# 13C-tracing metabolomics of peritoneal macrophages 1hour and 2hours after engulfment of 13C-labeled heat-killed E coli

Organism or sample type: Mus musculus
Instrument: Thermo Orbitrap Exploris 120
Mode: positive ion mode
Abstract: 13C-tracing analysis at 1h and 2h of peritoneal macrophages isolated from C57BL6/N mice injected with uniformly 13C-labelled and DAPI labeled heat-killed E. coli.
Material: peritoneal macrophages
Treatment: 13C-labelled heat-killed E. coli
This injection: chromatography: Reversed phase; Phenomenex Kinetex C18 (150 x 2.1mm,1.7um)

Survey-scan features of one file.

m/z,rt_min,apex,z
130.098,3.57,5.0e4,-
99.092,3.57,4.2e5,-
113.107,3.57,2.7e5,-
125.107,3.57,1.8e5,-
127.106,3.57,6.8e4,-
70.065,3.58,1.3e5,-
135.079,3.58,9.4e4,-
154.117,3.58,6.8e4,-
130.134,3.58,6.0e4,-
139.123,3.58,5.8e4,-
391.284,3.58,1.9e5,1
654.516,3.58,5.5e4,-
413.266,3.59,1.6e5,-
139.098,3.59,1.1e5,-
119.082,3.59,8.1e4,-
127.123,3.59,5.8e4,-
144.113,3.59,5.7e4,-
112.095,3.59,5.0e4,-
790.572,3.60,3.1e5,1
817.592,3.60,1.9e5,-
423.252,3.60,6.8e4,-
814.574,3.61,5.1e4,-
429.373,3.61,4.9e4,-
112.520,3.61,8.5e4,-
765.401,3.63,6.8e4,-
169.145,3.64,2.2e5,-
706.496,3.64,1.4e5,1
76.160,3.64,7.7e4,-
87.092,3.65,9.9e5,-
111.092,3.65,8.2e5,1
140.118,3.65,2.9e5,-
125.107,3.65,2.0e5,-
114.103,3.65,2.0e5,-
109.076,3.65,1.7e5,-
134.071,3.65,7.7e4,-
127.106,3.65,6.1e4,-
175.098,3.65,1.9e5,-
167.093,3.65,1.5e5,-
96.068,3.65,1.2e5,-
160.074,3.65,1.1e5,-
176.106,3.65,8.6e4,-
84.064,3.65,6.9e4,-
108.056,3.65,6.1e4,-
243.136,3.65,5.9e4,-
116.107,3.65,9.2e4,-
159.067,3.65,5.5e4,-
174.090,3.65,5.0e4,-
217.105,3.66,5.4e4,-
668.596,3.66,6.6e4,-
149.023,3.66,5.8e4,-
391.284,3.67,9.9e5,1
107.061,3.67,1.8e5,-
184.889,3.67,1.8e5,-
129.066,3.67,1.8e5,-
818.569,3.67,1.4e5,-
436.342,3.67,1.0e5,-
96.056,3.67,6.8e4,-
454.293,3.67,6.1e4,-
164.043,3.67,5.3e4,-
326.877,3.67,3.6e5,-
726.463,3.67,1.0e5,1
429.240,3.67,6.8e4,-
394.864,3.67,5.5e4,-
564.721,3.67,5.5e4,-
744.493,3.67,5.2e4,-
793.527,3.68,3.0e5,1
78.724,3.68,2.0e5,-
148.112,3.68,1.4e5,-
748.527,3.68,1.2e5,1
78.835,3.68,8.7e4,-
316.848,3.68,8.5e4,-
721.508,3.68,5.8e4,-
340.394,3.68,5.4e4,-
362.926,3.68,7.6e5,1
294.939,3.68,7.4e5,-
430.914,3.68,7.0e5,1
420.885,3.68,2.8e5,-
352.898,3.68,2.7e5,-
736.544,3.68,2.1e5,1
566.889,3.68,2.1e5,-
252.876,3.68,1.6e5,-
320.864,3.68,1.3e5,-
462.852,3.68,1.3e5,-
530.839,3.68,1.1e5,-
118.123,3.68,1.1e5,-
243.942,3.68,1.1e5,-
812.519,3.68,8.7e4,1
422.882,3.68,8.4e4,-
747.524,3.68,7.8e4,-
410.856,3.68,6.9e4,-
598.827,3.68,6.2e4,-
520.811,3.68,5.3e4,-
524.826,3.68,5.0e4,-
216.923,3.69,8.6e5,-
116.144,3.69,7.2e5,1
731.492,3.69,3.7e5,1
498.901,3.69,3.3e5,-
790.537,3.69,2.2e5,1
162.907,3.69,2.2e5,-
488.873,3.69,1.8e5,-
242.925,3.69,1.5e5,-
121.966,3.69,1.5e5,-
634.876,3.69,1.5e5,-
556.860,3.69,1.4e5,-
178.159,3.69,1.1e5,-
388.851,3.69,1.0e5,-
819.572,3.69,8.4e4,-
456.839,3.69,7.8e4,-
103.956,3.69,7.1e4,-
702.864,3.69,6.2e4,-
624.848,3.69,6.0e4,-
452.823,3.69,5.8e4,-
171.186,3.69,5.6e4,-
764.575,3.69,5.5e4,-
75.609,3.69,5.5e4,-
478.844,3.69,5.1e4,-
490.869,3.69,5.0e4,-
204.175,3.69,5.0e4,-
663.454,3.69,8.2e5,1
213.142,3.69,8.2e5,1
763.606,3.69,3.8e5,1
774.542,3.69,3.0e5,1
218.920,3.69,2.8e5,-
416.373,3.69,2.6e5,1
518.376,3.69,2.6e5,1
816.552,3.69,1.5e5,-
229.137,3.69,1.4e5,-
223.181,3.69,1.4e5,-
434.324,3.69,1.3e5,-
796.523,3.69,1.1e5,1
453.166,3.69,1.1e5,-
141.102,3.69,1.1e5,-
123.964,3.69,1.0e5,-
194.118,3.69,1.0e5,-
354.895,3.69,8.9e4,-
298.882,3.69,7.3e4,-
740.521,3.69,6.8e4,-
521.154,3.69,6.3e4,-
105.043,3.69,6.3e4,-
689.497,3.69,5.6e4,-
176.143,3.70,6.1e5,1
385.178,3.70,2.9e5,1
164.143,3.70,2.1e5,-
473.318,3.70,1.8e5,-
495.300,3.70,1.7e5,-
722.511,3.70,1.6e5,1
409.272,3.70,1.3e5,-
388.342,3.70,1.2e5,-
770.561,3.70,9.1e4,-
108.081,3.70,8.1e4,-
900.571,3.70,7.8e4,1
840.549,3.70,6.1e4,-
798.593,3.70,5.3e4,-
192.138,3.70,4.9e4,-
126.103,3.70,9.1e5,-
128.118,3.70,8.7e5,-
87.092,3.70,8.3e5,-
111.092,3.70,6.4e5,-
112.087,3.70,6.0e5,-
138.103,3.70,2.8e5,-
701.410,3.70,1.7e5,1
550.045,3.70,7.2e4,-
158.096,3.70,7.2e4,-
190.159,3.70,6.2e4,-
850.555,3.70,5.9e4,-
904.591,3.70,5.7e4,-
118.086,3.70,6.2e5,-
140.068,3.70,4.2e5,-
136.112,3.70,2.4e5,-
413.885,3.70,1.1e5,-
317.903,3.70,8.8e4,-
858.600,3.70,8.6e4,-
793.547,3.70,7.7e4,-
766.538,3.70,6.2e4,-
779.575,3.70,5.1e4,-
752.559,3.71,8.9e5,1
768.554,3.71,6.7e5,1
816.589,3.71,4.4e5,-
769.594,3.71,4.3e5,-
796.586,3.71,4.3e5,1
700.528,3.71,3.9e5,1
794.570,3.71,3.3e5,1
790.575,3.71,3.0e5,1
766.574,3.71,2.8e5,1
222.954,3.71,2.1e5,-
792.590,3.71,1.9e5,-
345.898,3.71,1.5e5,-
836.545,3.71,1.4e5,-
833.651,3.71,1.4e5,-
277.910,3.71,1.4e5,-
249.915,3.71,1.4e5,-
836.617,3.71,1.3e5,1
834.596,3.71,1.2e5,-
835.667,3.71,1.2e5,1
834.526,3.71,1.1e5,1
504.343,3.71,9.8e4,-
909.547,3.71,8.4e4,-
156.042,3.71,5.9e4,-
90.067,3.71,5.8e4,-
80.618,3.71,5.1e4,-
794.606,3.71,9.7e5,1
145.170,3.71,8.2e5,-
221.201,3.71,5.8e5,-
813.685,3.71,2.9e5,1
100.112,3.71,2.8e5,-
117.139,3.71,2.2e5,-
718.539,3.71,2.2e5,1
78.175,3.71,1.7e5,-
746.572,3.71,1.4e5,1
397.325,3.71,1.4e5,-
771.610,3.71,1.0e5,-
230.248,3.71,1.0e5,-
304.300,3.71,9.7e4,-
244.181,3.72,8.8e5,-
786.602,3.72,8.3e5,1
216.150,3.72,6.6e5,-
242.165,3.72,5.2e5,-
270.196,3.72,4.1e5,-
811.670,3.72,3.2e5,1
306.895,3.72,1.6e5,-
382.927,3.72,1.0e5,-
530.358,3.72,7.3e4,-
768.590,3.72,8.8e5,-
734.570,3.72,8.2e5,1
224.989,3.72,7.9e5,-
182.962,3.72,5.9e5,-
746.607,3.72,4.4e5,-
482.361,3.72,3.9e5,-
101.010,3.72,3.1e5,-
74.531,3.72,2.6e5,-
238.907,3.72,1.9e5,-
407.346,3.72,1.5e5,-
200.972,3.73,1.1e6,-
760.586,3.73,8.6e5,1
101.011,3.73,7.6e5,-
78.999,3.73,7.5e5,-
352.291,3.73,5.4e5,2
163.965,3.73,5.2e5,-
383.789,3.73,3.9e5,2
83.037,3.73,3.5e5,-
343.924,3.73,3.3e5,-
70.991,3.73,3.1e5,-
546.353,3.73,2.8e5,-
720.591,3.73,2.6e5,-
770.606,3.73,2.5e5,-
257.939,3.73,2.3e5,-
134.032,3.73,2.1e5,-
724.529,3.73,2.0e5,-
88.004,3.73,1.8e5,-
94.545,3.73,9.8e5,-
354.932,3.73,9.2e5,-
108.518,3.73,8.6e5,-
187.981,3.73,7.3e5,-
94.547,3.73,7.1e5,-
123.040,3.73,6.4e5,-
121.023,3.73,6.1e5,-
169.046,3.73,5.8e5,-
315.929,3.73,5.7e5,-
92.006,3.73,5.4e5,-
133.031,3.73,5.2e5,-
284.911,3.73,5.1e5,-
183.010,3.73,5.0e5,-
142.984,3.73,3.8e5,-
744.591,3.73,3.6e5,1
182.022,3.73,3.5e5,-
92.005,3.73,3.5e5,-
221.994,3.73,3.5e5,-
145.981,3.73,3.4e5,-
446.735,3.73,2.7e5,-
74.032,3.73,2.7e5,-
128.019,3.73,2.4e5,-
449.253,3.73,2.4e5,-
215.983,3.73,2.4e5,-
201.973,3.73,2.4e5,-
434.800,3.73,2.1e5,-
178.949,3.73,1.9e5,-
380.251,3.73,1.8e5,-
426.756,3.73,1.7e5,-
381.330,3.73,1.6e5,-
116.972,3.73,1.5e5,-
345.920,3.73,1.3e5,-
401.761,3.74,1.0e6,2
174.957,3.74,1.0e6,-
185.997,3.74,9.6e5,-
332.916,3.74,9.5e5,-
94.546,3.74,8.9e5,-
291.890,3.74,7.4e5,-
114.558,3.74,6.5e5,-
334.912,3.74,6.1e5,-
132.032,3.74,5.8e5,-
293.885,3.74,5.2e5,-
421.278,3.74,5.0e5,2
134.530,3.74,4.9e5,-
83.536,3.74,4.4e5,-
434.735,3.74,4.3e5,-
424.777,3.74,3.9e5,-
98.961,3.74,3.9e5,-
404.743,3.74,3.8e5,-
322.888,3.74,3.2e5,-
210.013,3.74,2.5e5,-
398.341,3.74,2.5e5,-
282.652,3.74,2.5e5,-
311.896,3.74,2.4e5,-
435.733,3.74,2.2e5,-
336.908,3.74,2.2e5,-
298.966,3.74,2.2e5,-
286.906,3.74,2.1e5,-
431.213,3.74,1.9e5,-
100.957,3.74,1.7e5,-
463.761,3.74,1.6e5,-
202.996,3.74,1.6e5,-
143.981,3.74,1.1e6,-
113.519,3.74,1.0e6,-
185.983,3.74,9.8e5,-
211.011,3.74,7.1e5,-
69.994,3.74,6.5e5,-
120.526,3.74,6.0e5,-
190.978,3.74,5.3e5,-
508.377,3.74,4.7e5,-
273.917,3.74,4.0e5,-
152.047,3.74,3.8e5,-
82.022,3.74,3.7e5,-
176.952,3.74,3.6e5,-
412.740,3.74,3.4e5,-
371.766,3.74,3.2e5,-
309.900,3.74,3.1e5,-
178.982,3.74,2.7e5,-
169.984,3.74,2.6e5,-
324.883,3.74,2.5e5,-
114.518,3.74,2.4e5,-
190.489,3.74,2.3e5,-
762.599,3.74,1.6e5,-
184.485,3.74,7.3e5,-
311.162,3.74,6.7e5,2
153.993,3.74,5.3e5,-
434.298,3.74,4.3e5,-
391.778,3.74,4.3e5,-
133.975,3.74,3.8e5,-
320.168,3.74,3.5e5,-
312.160,3.74,3.5e5,-
422.735,3.74,3.5e5,2
208.015,3.74,3.4e5,-
291.885,3.74,3.0e5,-
411.740,3.74,2.9e5,-
144.989,3.74,2.9e5,-
307.900,3.74,2.7e5,-
320.887,3.74,2.7e5,-
472.748,3.74,2.7e5,-
93.503,3.74,2.5e5,-
119.957,3.74,2.4e5,-
213.010,3.74,2.3e5,-
355.932,3.74,2.3e5,-
124.964,3.74,2.3e5,-
326.937,3.74,2.2e5,-
130.035,3.74,2.1e5,-
120.030,3.74,1.8e5,-
546.489,3.74,1.7e5,-
417.770,3.74,1.6e5,-
450.727,3.74,1.4e5,-
289.889,3.75,9.8e5,-
331.676,3.75,6.8e5,2
143.997,3.75,5.9e5,-
140.962,3.75,5.7e5,-
104.030,3.75,5.5e5,-
91.006,3.75,5.3e5,-
112.967,3.75,5.2e5,-
91.028,3.75,4.9e5,-
157.989,3.75,4.0e5,-
435.306,3.75,3.9e5,-
302.176,3.75,3.1e5,-
160.984,3.75,3.0e5,-
448.751,3.75,2.9e5,-
281.663,3.75,2.9e5,-
332.673,3.75,2.9e5,-
79.997,3.75,2.9e5,-
176.954,3.75,2.8e5,-
403.772,3.75,2.8e5,-
416.780,3.75,2.8e5,-
747.610,3.75,2.7e5,-
208.039,3.75,2.2e5,-
131.055,3.75,1.8e5,-
415.763,3.75,1.7e5,-
196.494,3.75,1.4e5,-
395.757,3.75,1.4e5,-
92.504,3.75,1.0e6,-
330.916,3.75,8.3e5,1
271.917,3.75,7.6e5,-
123.049,3.75,6.3e5,-
371.264,3.75,5.9e5,-
154.486,3.75,4.7e5,-
92.006,3.75,3.7e5,-
131.035,3.75,3.5e5,-
102.533,3.75,3.1e5,-
92.522,3.75,3.1e5,-
79.018,3.75,3.0e5,-
142.959,3.75,2.9e5,-
175.480,3.75,2.7e5,-
289.157,3.75,2.3e5,-
155.975,3.75,2.0e5,-
84.960,3.75,2.0e5,-
